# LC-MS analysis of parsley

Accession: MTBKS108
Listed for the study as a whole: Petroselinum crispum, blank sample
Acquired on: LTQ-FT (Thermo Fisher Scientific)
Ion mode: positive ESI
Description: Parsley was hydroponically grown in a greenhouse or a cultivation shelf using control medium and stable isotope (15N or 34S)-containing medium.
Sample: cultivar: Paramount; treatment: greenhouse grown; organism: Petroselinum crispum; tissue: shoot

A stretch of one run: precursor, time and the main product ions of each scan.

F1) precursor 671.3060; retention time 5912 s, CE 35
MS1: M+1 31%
m/z (Th) | Relative
253.0993 | 16
311.2307 | 16
351.0841 | 18
421.7643 | 16
423.5164 | 18
462.6870 | 42
541.5153 | 20
570.3515 | 17
583.3608 | 26
610.8894 | 19
612.8469 | 40
613.7560 | 35
617.0895 | 18
626.1321 | 21
627.5945 | 40
636.4609 | 17
652.3561 | 97
653.4232 | 100

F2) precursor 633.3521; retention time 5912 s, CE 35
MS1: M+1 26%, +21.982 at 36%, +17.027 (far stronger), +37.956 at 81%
m/z (Th) | Relative
374.4557 | 12
427.2185 | 14
447.4985 | 12
457.1939 | 15
461.3817 | 13
517.4091 | 16
531.1065 | 16
547.2628 | 11
557.5278 | 9
559.3234 | 12
569.5891 | 14
573.4595 | 19
575.4559 | 18
587.0755 | 8
589.4760 | 11
597.3958 | 9
601.3024 | 19
615.3495 | 100

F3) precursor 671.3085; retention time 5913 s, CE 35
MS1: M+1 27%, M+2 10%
m/z (Th) | Relative
293.2621 | 13
383.2406 | 18
439.3432 | 18
508.4890 | 19
511.1686 | 16
521.4667 | 23
523.1407 | 17
525.5313 | 14
537.0635 | 25
541.4250 | 30
583.6020 | 20
595.3021 | 34
596.6538 | 16
611.4002 | 28
613.5449 | 100
635.1898 | 20
652.2824 | 61
653.2706 | 93

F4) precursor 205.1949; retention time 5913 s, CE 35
m/z (Th) | Relative
81.0241 | 4
94.9974 | 18
106.9398 | 5
109.0915 | 24
121.0585 | 18
123.0186 | 12
135.0628 | 28
148.9973 | 100
163.0950 | 9

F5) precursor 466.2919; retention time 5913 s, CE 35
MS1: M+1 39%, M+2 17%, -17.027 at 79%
m/z (Th) | Relative
150.1487 | 25
170.9090 | 42
195.9092 | 44
196.9302 | 23
218.2164 | 33
237.1179 | 34
263.1978 | 26
325.9591 | 27
366.1716 | 36
378.4094 | 30
395.2140 | 57
404.4835 | 51
406.1443 | 43
408.4256 | 25
420.8639 | 22
447.4604 | 80
448.4729 | 100
451.3814 | 26

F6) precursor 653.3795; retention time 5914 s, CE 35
m/z (Th) | Relative
191.8811 | 19
193.0882 | 16
235.0343 | 20
271.0027 | 58
272.0349 | 38
273.0402 | 35
311.0724 | 14
323.0588 | 15
383.3508 | 15
412.1279 | 15
453.3130 | 73
454.1078 | 94
455.0530 | 100
456.0825 | 67
521.1266 | 54
593.4154 | 16
617.7210 | 69
635.3875 | 30

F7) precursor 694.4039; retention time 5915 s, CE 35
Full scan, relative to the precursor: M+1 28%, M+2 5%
m/z (Th) | Relative
221.1023 | 4
235.0128 | 20
264.9873 | 6
278.8624 | 12
309.0831 | 9
323.0147 | 12
367.1041 | 6
455.1423 | 9
497.0446 | 100
658.9255 | 11

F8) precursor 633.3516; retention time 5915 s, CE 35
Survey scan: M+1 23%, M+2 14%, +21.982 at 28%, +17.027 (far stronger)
m/z (Th) | Relative
325.0616 | 9
355.2726 | 9
415.4257 | 9
491.3842 | 9
502.5337 | 7
519.4741 | 12
545.5446 | 30
555.6261 | 8
559.3721 | 11
560.8960 | 9
571.3924 | 13
573.4687 | 36
574.8391 | 15
575.6054 | 33
587.6006 | 9
597.4152 | 8
614.5626 | 30
615.5778 | 100

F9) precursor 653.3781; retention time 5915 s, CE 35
m/z (Th) | Relative
191.1413 | 18
234.9587 | 31
235.9683 | 15
236.8993 | 16
271.0849 | 74
272.1060 | 47
273.0924 | 28
311.0006 | 20
383.2985 | 16
401.2980 | 16
413.2239 | 17
453.1912 | 48
454.1266 | 100
455.0786 | 57
456.1604 | 60
521.1550 | 81
617.9579 | 48
635.1163 | 18

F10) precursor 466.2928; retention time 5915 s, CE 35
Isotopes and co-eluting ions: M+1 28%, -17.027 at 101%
m/z (Th) | Relative
146.9376 | 5
209.0804 | 7
251.0197 | 7
257.2458 | 8
263.0032 | 10
271.2078 | 8
322.6514 | 9
379.3531 | 6
390.3503 | 10
406.1330 | 14
406.9042 | 16
408.3378 | 8
421.3121 | 7
423.2542 | 10
430.5074 | 5
448.2982 | 100
449.2762 | 9
451.1348 | 12

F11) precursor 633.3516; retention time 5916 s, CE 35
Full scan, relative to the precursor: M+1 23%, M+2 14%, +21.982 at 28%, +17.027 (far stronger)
m/z (Th) | Relative
269.1598 | 9
315.2495 | 6
340.9517 | 7
376.3566 | 7
394.1887 | 9
403.2411 | 7
442.1154 | 7
493.3868 | 24
502.1437 | 6
543.4414 | 6
548.9131 | 10
554.7886 | 6
573.6902 | 9
574.3501 | 10
590.5005 | 7
600.2686 | 8
615.6099 | 32
616.4731 | 100

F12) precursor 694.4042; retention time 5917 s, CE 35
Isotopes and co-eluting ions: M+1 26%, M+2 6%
m/z (Th) | Relative
234.9578 | 21
265.0032 | 7
278.9247 | 13
309.1257 | 9
322.9485 | 12
367.0479 | 5
454.9683 | 10
497.0731 | 100
658.8077 | 10

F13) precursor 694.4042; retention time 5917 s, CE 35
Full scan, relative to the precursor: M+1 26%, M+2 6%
m/z (Th) | Relative
234.9780 | 19
264.8701 | 6
278.9114 | 11
309.0193 | 7
323.0306 | 10
366.9512 | 6
455.0502 | 9
497.0980 | 100
498.1850 | 14
658.7881 | 13

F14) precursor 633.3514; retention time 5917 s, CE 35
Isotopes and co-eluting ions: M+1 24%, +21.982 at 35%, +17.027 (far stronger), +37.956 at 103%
m/z (Th) | Relative
308.2621 | 10
393.0010 | 25
394.1646 | 12
402.0568 | 15
420.4887 | 9
493.4891 | 59
526.8572 | 15
539.2556 | 10
559.8384 | 18
567.2016 | 13
573.0414 | 9
575.5803 | 27
576.6177 | 18
581.1130 | 12
587.4344 | 9
590.5117 | 14
616.2509 | 100
617.3708 | 16

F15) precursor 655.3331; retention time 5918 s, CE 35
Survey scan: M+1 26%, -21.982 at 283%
m/z (Th) | Relative
235.8830 | 24
384.2849 | 25
393.2821 | 28
453.3763 | 32
454.1046 | 51
455.1580 | 96
455.9983 | 59
457.0754 | 62
493.2094 | 26
549.2918 | 23
553.5349 | 29
567.3215 | 31
595.4962 | 37
597.3790 | 100
611.6078 | 58
619.1268 | 61
636.5814 | 98
637.5041 | 71

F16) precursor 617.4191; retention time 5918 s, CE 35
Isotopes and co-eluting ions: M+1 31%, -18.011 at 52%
m/z (Th) | Relative
221.0805 | 9
267.2874 | 11
345.3135 | 17
347.3718 | 11
397.3906 | 9
399.2134 | 12
427.4910 | 10
485.4010 | 18
489.4029 | 12
529.3707 | 10
557.4372 | 20
559.2955 | 17
561.0024 | 9
571.0225 | 19
573.4996 | 26
581.8714 | 18
598.3718 | 8
599.5100 | 100

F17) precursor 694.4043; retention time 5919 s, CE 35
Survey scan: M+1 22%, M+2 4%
m/z (Th) | Relative
234.9627 | 17
264.9608 | 4
278.8812 | 13
309.0952 | 9
322.9498 | 13
455.0354 | 11
497.0830 | 100
498.1552 | 19
658.8734 | 14

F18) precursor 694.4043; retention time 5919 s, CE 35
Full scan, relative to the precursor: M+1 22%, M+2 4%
m/z (Th) | Relative
235.0987 | 37
237.1318 | 15
267.0768 | 9
279.0483 | 20
280.1039 | 12
281.0621 | 8
311.1302 | 15
323.0435 | 19
324.7189 | 19
396.3953 | 10
455.1285 | 22
497.0557 | 98
498.0503 | 91
499.1843 | 100
659.9588 | 16
660.8946 | 20
677.6418 | 14
678.8683 | 12

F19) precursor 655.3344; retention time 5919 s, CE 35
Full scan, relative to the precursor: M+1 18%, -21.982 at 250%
m/z (Th) | Relative
190.9485 | 30
235.8168 | 29
285.0655 | 24
349.2740 | 29
402.4344 | 28
411.2061 | 34
453.5377 | 34
455.2053 | 89
456.2360 | 55
515.3043 | 26
581.4473 | 29
595.4609 | 54
597.3532 | 100
611.2916 | 61
612.8960 | 26
619.2096 | 47
636.5988 | 92
637.4245 | 96

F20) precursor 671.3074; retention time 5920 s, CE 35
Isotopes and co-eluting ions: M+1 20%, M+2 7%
m/z (Th) | Relative
363.2553 | 30
408.2621 | 16
445.2250 | 19
499.4175 | 14
556.4393 | 18
565.3765 | 17
572.2738 | 16
579.1113 | 21
584.5551 | 17
609.1867 | 28
612.4262 | 14
613.3436 | 63
614.5748 | 27
621.8328 | 15
628.8860 | 17
652.5168 | 17
653.5107 | 67
654.6686 | 100

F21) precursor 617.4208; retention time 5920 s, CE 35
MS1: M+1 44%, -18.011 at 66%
m/z (Th) | Relative
333.3889 | 18
340.1954 | 19
355.3060 | 28
427.2137 | 30
431.2524 | 18
471.7212 | 21
487.1954 | 20
501.4583 | 30
515.4854 | 28
517.3638 | 18
529.4200 | 35
557.5280 | 46
559.3991 | 44
571.2817 | 18
573.5079 | 21
581.7141 | 29
589.4354 | 19
599.4562 | 100

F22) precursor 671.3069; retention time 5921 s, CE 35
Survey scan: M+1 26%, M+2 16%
m/z (Th) | Relative
337.6661 | 21
385.3425 | 25
391.2118 | 18
425.5226 | 19
457.2464 | 23
467.2982 | 17
521.0429 | 29
568.7884 | 21
569.4816 | 21
579.7003 | 24
580.5483 | 21
583.3829 | 35
586.1996 | 34
609.1454 | 23
613.5831 | 100
653.4899 | 58
654.5729 | 39
655.2083 | 48

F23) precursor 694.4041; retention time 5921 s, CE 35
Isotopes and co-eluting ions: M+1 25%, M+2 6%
m/z (Th) | Relative
234.9607 | 32
235.9995 | 10
237.0616 | 15
267.0924 | 6
309.3499 | 9
311.0623 | 9
322.9174 | 19
324.1143 | 11
367.1408 | 7
455.1431 | 11
457.1174 | 8
497.0583 | 100
498.1659 | 87
499.1744 | 70
659.7404 | 6
660.9374 | 10
677.9521 | 14
678.8422 | 12

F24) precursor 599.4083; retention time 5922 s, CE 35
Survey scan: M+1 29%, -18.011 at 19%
m/z (Th) | Relative
221.2672 | 20
247.1427 | 20
287.2678 | 14
297.1880 | 14
311.2832 | 15
321.1896 | 22
369.2131 | 15
377.3579 | 18
397.3290 | 20
401.4677 | 22
413.2665 | 16
417.3215 | 21
419.3122 | 19
431.3672 | 17
515.5568 | 38
525.3565 | 18
539.1300 | 18
581.4539 | 100

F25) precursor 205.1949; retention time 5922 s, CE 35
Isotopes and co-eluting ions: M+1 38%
m/z (Th) | Relative
81.0201 | 4
94.9415 | 18
107.0367 | 5
108.9706 | 24
121.0689 | 20
123.0303 | 12
135.0470 | 29
149.1150 | 100
163.1109 | 13
177.0158 | 4

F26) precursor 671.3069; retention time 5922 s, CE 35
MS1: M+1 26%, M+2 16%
m/z (Th) | Relative
221.1377 | 15
293.0799 | 50
297.3081 | 17
309.2578 | 14
310.9896 | 13
355.1299 | 14
385.1635 | 45
403.2018 | 12
483.3840 | 22
484.7169 | 14
488.4416 | 13
585.3226 | 13
587.2917 | 53
615.4446 | 35
629.1907 | 69
654.3801 | 20
655.3286 | 100
656.1922 | 21

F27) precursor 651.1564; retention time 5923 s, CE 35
m/z (Th) | Relative
190.9446 | 15
235.0077 | 16
265.0217 | 8
271.0844 | 10
278.9049 | 10
309.0414 | 7
322.9412 | 5
367.0080 | 4
410.9572 | 12
453.0591 | 100
519.1701 | 7
614.8348 | 16

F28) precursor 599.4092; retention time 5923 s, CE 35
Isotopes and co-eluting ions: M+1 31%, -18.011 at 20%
m/z (Th) | Relative
311.2141 | 17
349.2053 | 17
373.3955 | 23
377.2565 | 39
391.3571 | 28
403.2976 | 19
409.3120 | 15
417.3480 | 18
431.1919 | 23
459.3643 | 16
467.3458 | 19
499.5466 | 18
515.3112 | 43
539.3718 | 17
555.5656 | 15
557.4308 | 18
563.6080 | 22
581.4804 | 100

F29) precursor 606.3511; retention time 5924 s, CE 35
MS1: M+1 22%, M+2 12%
m/z (Th) | Relative
190.9246 | 21
234.8759 | 10
265.0206 | 10
278.9692 | 12
309.1210 | 10
323.0571 | 7
352.7859 | 5
367.2026 | 12
409.0648 | 100
547.3300 | 6
570.6710 | 26
588.5958 | 8

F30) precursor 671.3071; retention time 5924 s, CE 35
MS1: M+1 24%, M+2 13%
m/z (Th) | Relative
293.0244 | 62
351.0495 | 23
363.2321 | 16
438.1259 | 17
520.9233 | 18
529.5064 | 22
543.6757 | 18
571.6734 | 17
585.5357 | 28
587.1876 | 100
595.1022 | 19
613.8675 | 16
614.6671 | 22
619.4673 | 18
626.4695 | 18
629.2502 | 68
654.8621 | 90
655.6041 | 91

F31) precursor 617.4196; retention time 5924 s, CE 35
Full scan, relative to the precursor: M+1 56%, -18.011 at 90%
m/z (Th) | Relative
237.0645 | 20
287.0331 | 16
326.2611 | 14
363.7236 | 16
428.3994 | 20
446.1983 | 26
450.2430 | 17
471.4310 | 17
522.8354 | 17
544.5106 | 17
558.0845 | 18
559.1166 | 36
560.4008 | 17
561.5881 | 20
574.4980 | 18
575.7162 | 14
590.7122 | 22
600.5527 | 100

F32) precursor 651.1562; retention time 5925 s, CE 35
m/z (Th) | Relative
191.0115 | 12
234.9781 | 17
264.9825 | 6
271.1219 | 12
278.9202 | 10
309.0014 | 7
322.9073 | 6
367.0656 | 4
410.8969 | 15
453.0370 | 100
454.0748 | 5
519.1327 | 8
614.7741 | 17

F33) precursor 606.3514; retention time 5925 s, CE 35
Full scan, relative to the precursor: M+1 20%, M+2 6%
m/z (Th) | Relative
190.9729 | 20
221.1230 | 5
234.9530 | 10
264.9936 | 9
278.9380 | 11
309.1349 | 12
323.1132 | 4
367.0113 | 15
408.4255 | 10
409.1828 | 100
570.3616 | 11
571.0071 | 13
587.7516 | 4

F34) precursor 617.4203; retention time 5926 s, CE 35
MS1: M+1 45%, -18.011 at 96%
m/z (Th) | Relative
234.9751 | 21
246.2254 | 15
279.1781 | 36
286.2881 | 15
319.3341 | 15
325.3406 | 14
386.2495 | 15
423.3240 | 22
446.3775 | 33
488.3623 | 14
518.4797 | 27
530.2237 | 19
558.3172 | 15
560.5980 | 37
561.7713 | 22
582.2974 | 41
583.0080 | 56
600.4330 | 100

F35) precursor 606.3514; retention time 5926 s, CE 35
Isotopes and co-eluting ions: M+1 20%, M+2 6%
m/z (Th) | Relative
190.8747 | 22
192.0773 | 10
235.0382 | 10
265.0671 | 7
266.0376 | 8
271.1266 | 13
278.9419 | 7
308.9791 | 9
310.0688 | 14
367.1342 | 10
368.0100 | 12
409.0479 | 63
409.9949 | 100
475.1558 | 6
547.3603 | 14
549.2206 | 7
571.6808 | 44
589.5721 | 8

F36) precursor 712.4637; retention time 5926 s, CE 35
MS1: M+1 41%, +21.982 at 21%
m/z (Th) | Relative
279.1430 | 11
423.1130 | 14
457.2957 | 11
480.1957 | 14
484.8434 | 11
495.2811 | 15
505.3599 | 12
515.4478 | 100
531.4378 | 14
581.9785 | 33
600.4429 | 30
612.6384 | 13
624.2973 | 11
652.6052 | 12
659.2580 | 22
677.5895 | 53
693.9830 | 44
694.7072 | 21

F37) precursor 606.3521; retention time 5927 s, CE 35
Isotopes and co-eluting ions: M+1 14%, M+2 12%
m/z (Th) | Relative
190.9764 | 26
191.9134 | 10
234.8857 | 13
265.2835 | 9
266.1227 | 8
271.1107 | 10
279.1533 | 13
309.1013 | 5
310.1061 | 8
323.0322 | 7
366.9999 | 7
367.9936 | 14
409.1963 | 86
410.0944 | 100
547.3452 | 16
571.2691 | 21
572.0660 | 36
589.3253 | 13

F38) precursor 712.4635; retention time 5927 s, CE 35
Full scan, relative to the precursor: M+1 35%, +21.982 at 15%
m/z (Th) | Relative
315.0886 | 15
392.4235 | 16
424.3669 | 13
488.9922 | 12
508.2401 | 13
515.4131 | 100
532.8300 | 17
533.6544 | 18
566.8793 | 13
600.6462 | 23
613.0435 | 12
659.1645 | 17
662.1722 | 12
668.5966 | 18
677.3863 | 24
681.4092 | 14
694.3093 | 74
695.3660 | 21

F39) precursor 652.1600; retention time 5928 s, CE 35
m/z (Th) | Relative
190.9524 | 18
191.9648 | 8
234.9594 | 19
236.0598 | 9
265.0314 | 7
271.0255 | 14
272.1468 | 14
278.9386 | 14
280.0396 | 7
310.1570 | 11
323.0585 | 7
411.0185 | 11
412.0201 | 11
453.1924 | 88
454.1304 | 100
455.0575 | 9
520.1097 | 8
615.8165 | 28

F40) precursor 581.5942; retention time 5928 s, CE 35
m/z (Th) | Relative
287.1417 | 11
363.3571 | 9
373.3063 | 13
379.6743 | 8
407.2371 | 10
409.2253 | 21
417.2741 | 9
419.2318 | 9
423.1738 | 12
434.9736 | 10
463.4458 | 11
481.3242 | 14
507.4266 | 11
521.4263 | 30
523.4360 | 10
545.3129 | 11
563.3609 | 100
564.3260 | 18

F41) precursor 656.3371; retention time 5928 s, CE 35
m/z (Th) | Relative
298.1659 | 12
374.9096 | 12
393.1632 | 11
436.2879 | 9
437.0506 | 18
456.1887 | 11
494.2370 | 9
509.7241 | 12
549.9214 | 12
563.2756 | 17
581.3507 | 16
589.9737 | 9
597.3455 | 100
598.4351 | 44
612.4492 | 26
614.0782 | 10
637.4061 | 47
638.5350 | 65

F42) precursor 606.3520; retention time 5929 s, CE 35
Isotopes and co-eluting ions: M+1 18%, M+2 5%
m/z (Th) | Relative
190.9553 | 25
192.0617 | 11
193.0932 | 12
267.0726 | 12
281.0594 | 7
309.0997 | 7
310.0081 | 7
310.9775 | 17
323.2291 | 7
354.1561 | 9
366.9765 | 14
369.0464 | 8
409.0189 | 100
410.2357 | 57
411.1967 | 70
548.2435 | 6
572.2448 | 7
572.8647 | 41

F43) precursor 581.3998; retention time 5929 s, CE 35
m/z (Th) | Relative
287.1827 | 17
327.2742 | 11
349.2189 | 11
357.4019 | 10
391.3008 | 12
395.3195 | 11
409.1978 | 19
413.4128 | 38
417.4145 | 10
449.1848 | 16
463.4020 | 14
489.2050 | 14
507.6188 | 15
521.2540 | 27
523.3219 | 20
545.2838 | 19
562.7821 | 28
563.4210 | 100

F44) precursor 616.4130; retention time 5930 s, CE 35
m/z (Th) | Relative
203.0952 | 11
220.9584 | 21
249.8804 | 18
273.1230 | 14
299.3200 | 12
312.1171 | 12
364.3862 | 12
366.3724 | 13
452.3132 | 16
456.5598 | 11
556.3646 | 19
558.2404 | 15
570.5279 | 14
571.7206 | 13
572.6142 | 15
580.3834 | 17
598.3461 | 100
599.1179 | 56

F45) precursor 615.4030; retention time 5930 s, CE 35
m/z (Th) | Relative
209.1045 | 10
351.0773 | 19
373.2153 | 10
393.2305 | 12
407.4948 | 14
411.3635 | 13
429.0519 | 12
441.2195 | 10
523.2054 | 12
541.4256 | 13
555.4980 | 12
557.4915 | 29
569.2626 | 12
571.3633 | 13
579.8201 | 12
596.7316 | 23
597.4644 | 100
598.4523 | 26

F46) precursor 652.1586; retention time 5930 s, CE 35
m/z (Th) | Relative
190.9510 | 21
191.9462 | 8
234.9466 | 19
236.0082 | 8
271.0556 | 25
272.1614 | 12
278.9898 | 18
279.9497 | 8
308.8522 | 7
309.9994 | 10
411.0314 | 9
412.0095 | 10
453.0831 | 81
454.1227 | 100
455.0839 | 11
519.1899 | 10
520.1921 | 13
615.7188 | 32

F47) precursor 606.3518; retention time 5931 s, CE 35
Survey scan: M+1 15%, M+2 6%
m/z (Th) | Relative
190.8915 | 22
191.9703 | 8
193.0459 | 13
235.0460 | 8
236.0892 | 7
266.9303 | 12
278.8803 | 8
279.9190 | 7
281.1263 | 6
311.1142 | 21
323.0866 | 6
354.9196 | 10
366.8572 | 10
368.8904 | 8
409.0176 | 100
410.2625 | 53
411.1714 | 71
572.6810 | 51

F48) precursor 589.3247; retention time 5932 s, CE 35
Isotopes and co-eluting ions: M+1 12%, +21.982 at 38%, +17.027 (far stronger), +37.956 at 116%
m/z (Th) | Relative
309.2554 | 11
353.3121 | 10
377.0895 | 16
379.0856 | 11
383.3934 | 10
457.2853 | 12
459.1899 | 14
489.6919 | 19
501.5565 | 20
515.2698 | 10
529.2620 | 100
530.2176 | 54
531.3723 | 37
541.3945 | 11
543.5070 | 13
545.7404 | 18
557.2859 | 11
571.1846 | 51

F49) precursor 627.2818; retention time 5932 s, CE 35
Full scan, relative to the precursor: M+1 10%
m/z (Th) | Relative
311.2625 | 21
367.3439 | 30
373.3571 | 49
374.3017 | 100
375.2109 | 30
391.0632 | 22
392.1263 | 95
393.0719 | 40
453.7308 | 19
505.4163 | 25
539.4897 | 21
541.1529 | 24
567.1296 | 18
583.4160 | 21
585.4135 | 18
595.6321 | 30
608.5726 | 19
609.3641 | 68

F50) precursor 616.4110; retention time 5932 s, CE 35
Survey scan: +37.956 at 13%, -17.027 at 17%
m/z (Th) | Relative
209.2315 | 11
216.9549 | 11
286.0499 | 7
309.2338 | 7
323.1680 | 11
327.2670 | 15
390.2540 | 16
393.1160 | 9
430.2596 | 7
499.3210 | 8
528.6357 | 6
540.4024 | 7
557.1108 | 12
558.5139 | 29
562.3641 | 7
580.4388 | 6
581.4439 | 10
598.4092 | 100

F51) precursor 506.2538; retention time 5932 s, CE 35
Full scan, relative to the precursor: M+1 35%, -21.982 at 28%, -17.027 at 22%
m/z (Th) | Relative
301.9070 | 24
311.9663 | 23
319.9939 | 40
338.7603 | 26
341.2770 | 23
414.2326 | 23
418.4511 | 15
432.3605 | 18
444.7480 | 32
447.4717 | 40
448.4781 | 71
460.2027 | 23
461.2058 | 16
470.8795 | 28
478.5137 | 23
487.8491 | 45
488.5847 | 100
489.3112 | 35

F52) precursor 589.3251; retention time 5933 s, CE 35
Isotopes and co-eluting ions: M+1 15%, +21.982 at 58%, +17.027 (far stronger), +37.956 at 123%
m/z (Th) | Relative
313.2182 | 7
343.1110 | 6
351.2618 | 11
384.0186 | 9
455.2813 | 6
459.2377 | 10
475.3633 | 13
501.5601 | 12
513.0748 | 10
529.3698 | 100
530.3992 | 30
531.3095 | 17
543.5096 | 7
544.7505 | 11
545.5823 | 7
553.7466 | 6
570.4710 | 11
571.4695 | 51

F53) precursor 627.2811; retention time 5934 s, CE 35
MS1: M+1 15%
m/z (Th) | Relative
373.2352 | 64
374.2925 | 100
375.2869 | 62
379.2535 | 20
391.1277 | 45
392.0429 | 63
393.0728 | 26
467.4920 | 18
495.1970 | 22
497.2289 | 21
549.0087 | 25
553.5212 | 28
567.1359 | 29
568.2723 | 20
569.4591 | 27
595.5704 | 16
608.5579 | 34
609.4604 | 74

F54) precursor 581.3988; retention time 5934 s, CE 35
m/z (Th) | Relative
235.0979 | 9
287.1373 | 12
335.2551 | 11
351.2877 | 12
359.4064 | 9
363.3535 | 9
395.4206 | 20
407.2928 | 10
411.2193 | 16
413.3775 | 19
463.4069 | 11
481.2439 | 18
493.4236 | 11
521.4268 | 20
523.3618 | 26
539.4830 | 18
562.7990 | 35
563.5523 | 100

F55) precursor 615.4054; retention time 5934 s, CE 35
m/z (Th) | Relative
327.2772 | 6
343.3553 | 8
363.1609 | 8
365.3536 | 8
377.3948 | 8
383.3069 | 9
415.4197 | 7
427.2956 | 7
429.4391 | 14
441.3140 | 6
447.2853 | 7
455.3266 | 6
541.3326 | 10
555.4131 | 10
557.4813 | 29
571.6940 | 7
597.4597 | 100
598.1330 | 14

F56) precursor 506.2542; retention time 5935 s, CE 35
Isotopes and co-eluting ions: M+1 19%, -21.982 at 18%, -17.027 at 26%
m/z (Th) | Relative
204.9508 | 14
252.8545 | 14
275.2969 | 19
282.0322 | 12
334.1122 | 18
392.2081 | 15
405.4806 | 33
408.1869 | 13
418.4309 | 27
432.2337 | 14
443.2913 | 15
446.0861 | 25
447.2477 | 48
447.9850 | 20
452.4821 | 22
487.5627 | 18
488.3669 | 100
489.1898 | 31

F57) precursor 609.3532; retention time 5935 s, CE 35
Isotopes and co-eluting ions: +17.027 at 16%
m/z (Th) | Relative
190.9296 | 41
191.9364 | 23
267.9902 | 13
309.7422 | 15
312.1075 | 19
324.0643 | 14
353.2393 | 18
368.0757 | 15
408.9985 | 38
410.0677 | 100
411.1124 | 72
412.1252 | 58
491.4142 | 13
549.4142 | 33
573.5563 | 56
574.1702 | 15
590.6138 | 17
591.3284 | 21

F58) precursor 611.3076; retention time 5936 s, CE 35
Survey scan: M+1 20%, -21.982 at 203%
m/z (Th) | Relative
281.1157 | 15
283.2513 | 16
349.2322 | 32
351.3256 | 24
367.0947 | 29
395.6766 | 14
411.2305 | 20
412.1935 | 25
463.2371 | 25
467.1384 | 15
479.1528 | 16
521.4392 | 34
523.3914 | 30
537.5319 | 25
551.2625 | 53
553.2755 | 19
565.4384 | 16
593.0619 | 100

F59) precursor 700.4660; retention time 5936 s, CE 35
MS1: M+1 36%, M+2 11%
m/z (Th) | Relative
213.1392 | 6
280.2501 | 7
309.3044 | 14
311.2904 | 8
429.1744 | 11
429.8896 | 7
449.7363 | 11
479.2346 | 7
498.5154 | 7
503.4764 | 100
611.9671 | 19
629.6358 | 9
642.0825 | 20
647.3657 | 97
664.8229 | 25
665.4933 | 8
681.6381 | 32
682.8902 | 23

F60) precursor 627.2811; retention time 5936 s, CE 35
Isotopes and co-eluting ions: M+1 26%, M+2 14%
m/z (Th) | Relative
298.2175 | 28
352.0069 | 14
353.2848 | 15
375.0726 | 100
376.4127 | 33
393.0094 | 31
397.2925 | 21
419.4174 | 17
444.3550 | 32
497.4813 | 18
514.3358 | 14
540.5218 | 26
556.1360 | 16
569.3372 | 18
584.3259 | 25
600.5357 | 18
610.5377 | 45
611.6981 | 24

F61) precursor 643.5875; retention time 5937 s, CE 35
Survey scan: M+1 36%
m/z (Th) | Relative
309.1294 | 21
321.6547 | 17
357.2842 | 20
395.3694 | 12
419.9209 | 13
439.1562 | 12
453.1471 | 14
467.2702 | 21
471.2505 | 17
507.2291 | 25
511.4836 | 17
513.1080 | 26
567.0692 | 14
569.5060 | 15
583.4599 | 13
585.6599 | 51
607.7275 | 19
625.4099 | 100

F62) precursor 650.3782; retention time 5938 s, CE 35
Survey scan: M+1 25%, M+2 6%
m/z (Th) | Relative
191.0656 | 17
221.0393 | 5
234.9234 | 16
265.0409 | 7
278.9873 | 11
309.0609 | 8
323.0889 | 7
410.9841 | 13
453.0593 | 100
614.1926 | 5
614.8994 | 13

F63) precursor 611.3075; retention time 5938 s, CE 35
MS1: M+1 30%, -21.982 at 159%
m/z (Th) | Relative
261.1909 | 2
283.3459 | 3
317.0789 | 2
349.3793 | 2
367.2383 | 2
385.4758 | 2
413.3176 | 2
481.4162 | 2
521.5097 | 2
537.3798 | 2
551.3771 | 2
553.0797 | 2
555.2014 | 2
567.3917 | 2
574.7789 | 4
592.7686 | 3
593.5711 | 5
611.3130 | 100

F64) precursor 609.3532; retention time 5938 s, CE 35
m/z (Th) | Relative
192.0853 | 49
278.9914 | 19
311.2958 | 21
312.0503 | 21
323.0646 | 17
376.2522 | 23
409.2592 | 72
410.1527 | 100
411.0563 | 100
412.1292 | 92
458.2567 | 23
533.3074 | 29
547.4202 | 18
549.2868 | 52
573.1761 | 26
573.8303 | 33
577.7936 | 28
591.3174 | 36

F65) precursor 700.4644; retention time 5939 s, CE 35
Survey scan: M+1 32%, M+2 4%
m/z (Th) | Relative
309.2233 | 6
357.3766 | 6
359.8847 | 4
429.4391 | 5
485.3871 | 10
503.4051 | 100
530.4084 | 5
560.8765 | 7
634.3875 | 7
640.8282 | 6
647.3793 | 76
664.4566 | 11
665.3369 | 31
672.2463 | 6
682.0344 | 6
683.0317 | 6

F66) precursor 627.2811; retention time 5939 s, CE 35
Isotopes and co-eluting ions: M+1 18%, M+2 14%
m/z (Th) | Relative
238.2559 | 16
265.0693 | 18
374.2178 | 31
375.2108 | 100
392.7083 | 22
409.1536 | 32
415.2393 | 14
416.4258 | 21
495.2599 | 23
512.4224 | 26
524.1545 | 15
568.5206 | 40
569.3917 | 24
583.5328 | 16
592.6170 | 25
608.0301 | 21
609.4538 | 32
610.3882 | 34

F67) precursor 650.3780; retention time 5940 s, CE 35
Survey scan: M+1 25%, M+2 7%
m/z (Th) | Relative
191.0514 | 20
221.0304 | 5
235.0343 | 18
264.9401 | 6
278.9634 | 11
308.9816 | 11
323.0213 | 7
367.0729 | 7
410.9865 | 13
452.4805 | 11
453.2028 | 100
614.8484 | 20
632.7163 | 4

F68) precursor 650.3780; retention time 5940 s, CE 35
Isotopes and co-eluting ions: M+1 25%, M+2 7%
m/z (Th) | Relative
190.8832 | 5
234.9895 | 4
271.0879 | 100
433.0133 | 4
453.0385 | 25
454.1089 | 21
519.0855 | 60
565.0334 | 6
615.9188 | 5

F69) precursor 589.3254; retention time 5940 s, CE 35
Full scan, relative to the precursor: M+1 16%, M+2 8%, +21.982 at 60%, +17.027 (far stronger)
m/z (Th) | Relative
193.0999 | 14
490.9386 | 18
501.2836 | 29
503.0542 | 23
527.1888 | 16
529.7059 | 60
530.4059 | 100
531.0687 | 52
532.1294 | 46
532.7986 | 19
543.7574 | 18
544.7355 | 31
545.6027 | 18
546.5446 | 46
554.6075 | 18
571.4390 | 88
572.4138 | 72
573.1564 | 44

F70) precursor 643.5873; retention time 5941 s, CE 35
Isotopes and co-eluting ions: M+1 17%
m/z (Th) | Relative
237.2908 | 40
305.3329 | 23
309.2824 | 22
342.3522 | 21
373.1813 | 26
397.2545 | 41
401.2964 | 25
421.1652 | 34
425.2547 | 23
439.2835 | 36
483.1519 | 30
495.1332 | 24
499.2864 | 22
555.3295 | 33
583.3573 | 44
585.6933 | 51
599.9466 | 27
625.5245 | 100

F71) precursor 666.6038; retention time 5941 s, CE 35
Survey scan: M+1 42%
m/z (Th) | Relative
287.3060 | 25
413.4677 | 39
432.2207 | 24
492.8289 | 28
494.8901 | 70
507.4353 | 28
578.5093 | 57
599.7111 | 25
606.2668 | 40
609.2787 | 51
610.3309 | 47
612.8859 | 38
620.3242 | 21
630.6623 | 25
631.4417 | 23
647.9811 | 51
648.6058 | 100
649.5534 | 33

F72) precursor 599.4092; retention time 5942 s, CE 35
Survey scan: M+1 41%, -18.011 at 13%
m/z (Th) | Relative
340.3799 | 19
364.1558 | 18
366.3860 | 23
378.3434 | 12
380.7676 | 21
386.4641 | 11
392.3577 | 22
417.9960 | 23
418.7193 | 10
432.3854 | 23
453.8729 | 14
466.9637 | 10
500.4988 | 10
516.4588 | 10
524.4814 | 12
542.3367 | 59
558.4666 | 30
582.4124 | 100

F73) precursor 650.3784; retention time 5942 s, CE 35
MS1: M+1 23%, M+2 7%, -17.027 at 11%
m/z (Th) | Relative
235.1101 | 4
271.0121 | 100
433.1385 | 4
453.0810 | 19
454.0732 | 11
519.1240 | 63
565.1733 | 6
615.8947 | 4

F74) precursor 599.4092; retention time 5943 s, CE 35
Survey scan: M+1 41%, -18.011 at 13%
m/z (Th) | Relative
222.1912 | 16
236.1387 | 19
311.1544 | 20
365.1094 | 23
366.7445 | 37
381.1420 | 67
411.2877 | 100
420.2527 | 16
481.2702 | 18
513.4219 | 16
517.4256 | 17
529.4232 | 18
543.2137 | 35
555.4029 | 16
556.1016 | 23
557.6657 | 31
583.3200 | 81
586.3496 | 33
